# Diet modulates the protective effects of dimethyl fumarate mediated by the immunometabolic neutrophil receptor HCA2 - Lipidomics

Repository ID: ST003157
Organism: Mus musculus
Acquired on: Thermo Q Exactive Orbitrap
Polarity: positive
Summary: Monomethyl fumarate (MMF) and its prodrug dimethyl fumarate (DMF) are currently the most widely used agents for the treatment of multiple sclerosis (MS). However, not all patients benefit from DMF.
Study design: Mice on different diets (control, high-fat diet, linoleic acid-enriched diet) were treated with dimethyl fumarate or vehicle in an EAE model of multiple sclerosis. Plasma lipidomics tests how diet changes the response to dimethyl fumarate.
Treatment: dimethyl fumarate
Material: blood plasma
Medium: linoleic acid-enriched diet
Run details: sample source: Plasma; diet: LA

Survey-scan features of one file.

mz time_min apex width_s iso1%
506.165 1.55 1.3e6 10 -
864.547 1.55 1.1e6 13 106
302.017 1.55 9.6e5 20 -
842.534 1.55 9.2e5 16 85
387.271 1.55 9.0e5 10 -
776.495 1.55 6.6e5 16 53
655.752 1.55 5.6e5 8 -
930.584 1.55 5.0e5 10 95
533.123 1.55 4.0e5 13 -
490.194 1.58 3.8e6 10 25
501.286 1.58 3.0e6 10 30
512.331 1.58 2.0e6 13 -
497.146 1.58 1.3e6 10 -
369.201 1.58 1.0e6 12 14
467.269 1.58 7.5e5 10 -
641.411 1.58 7.4e5 10 -
295.225 1.58 7.4e5 16 -
335.147 1.58 7.1e5 10 -
871.335 1.58 6.4e5 13 -
405.128 1.58 6.2e5 10 -
799.009 1.58 6.1e5 7 -
531.126 1.58 5.9e5 10 -
669.321 1.58 4.8e5 10 -
821.525 1.58 4.3e5 13 -
534.314 1.58 4.0e5 10 -
689.081 1.58 3.8e5 16 -
626.736 1.58 3.8e5 10 -
536.331 1.58 3.6e5 19 -
277.214 1.58 3.4e5 19 -
667.096 1.58 3.4e5 17 -
866.054 1.58 2.4e5 10 -
732.470 1.58 2.2e5 10 -
353.227 1.62 2.1e6 18 21
289.105 1.62 1.2e6 10 -
603.125 1.62 1.2e6 12 14
389.155 1.62 1.1e6 13 -
302.148 1.62 8.9e5 10 -
439.275 1.62 6.3e5 10 -
705.297 1.62 4.5e5 10 -
771.482 1.62 4.0e5 17 -
699.161 1.62 3.9e5 10 -
342.261 1.62 3.4e5 10 -
873.332 1.62 3.3e5 10 -
948.586 1.62 3.0e5 15 121
888.065 1.62 2.9e5 18 -
845.521 1.62 2.2e5 13 -
582.196 1.66 3.7e6 14 27
605.122 1.66 1.3e6 12 -
586.190 1.66 1.2e6 12 20
538.347 1.66 9.3e5 12 -
316.163 1.66 7.7e5 10 -
587.151 1.66 7.7e5 14 -
589.148 1.66 6.0e5 12 -
435.211 1.66 5.3e5 13 -
607.120 1.66 5.0e5 10 -
471.265 1.66 4.8e5 10 -
611.314 1.66 4.4e5 10 -
301.096 1.66 4.3e5 12 -
620.169 1.66 4.3e5 12 -
349.015 1.66 4.1e5 24 -
704.042 1.66 3.9e5 28 52
256.298 1.66 3.3e5 23 -
755.315 1.66 3.1e5 13 -
641.100 1.66 3.0e5 10 -
303.120 1.66 2.8e5 10 -
419.238 1.66 2.3e5 10 -
761.322 1.71 8.6e5 15 36
618.173 1.71 4.8e5 12 -
756.367 1.71 4.5e5 11 -
734.385 1.71 4.5e5 13 62
769.445 1.71 4.0e5 21 -
739.340 1.71 3.7e5 10 -
453.164 1.71 3.3e5 11 -
833.528 1.71 3.2e5 29 119
797.299 1.71 3.0e5 8 -
583.251 1.71 2.2e5 13 -
344.277 1.75 4.4e6 13 21
379.128 1.75 2.8e6 10 28
425.227 1.75 2.6e6 10 25
409.253 1.75 2.2e6 15 28
411.269 1.75 3.4e5 17 -
343.293 1.75 3.2e5 7 -
900.068 1.75 3.0e5 21 -
921.580 1.75 3.0e5 21 75
777.296 1.75 3.0e5 11 -
905.230 1.75 2.9e5 21 -
933.910 1.75 2.8e5 15 -
635.074 1.75 2.6e5 15 88
351.250 1.75 2.3e5 13 -
478.230 1.78 3.2e6 11 28
358.199 1.78 1.9e6 12 23
422.263 1.78 8.4e5 11 19
753.471 1.78 8.0e5 25 51
635.745 1.78 6.1e5 20 -
697.125 1.78 4.4e5 11 -
856.044 1.78 4.0e5 13 -
695.126 1.78 3.5e5 10 -
673.111 1.78 3.1e5 21 -
365.275 1.78 2.6e5 7 -
714.169 1.78 2.6e5 10 -
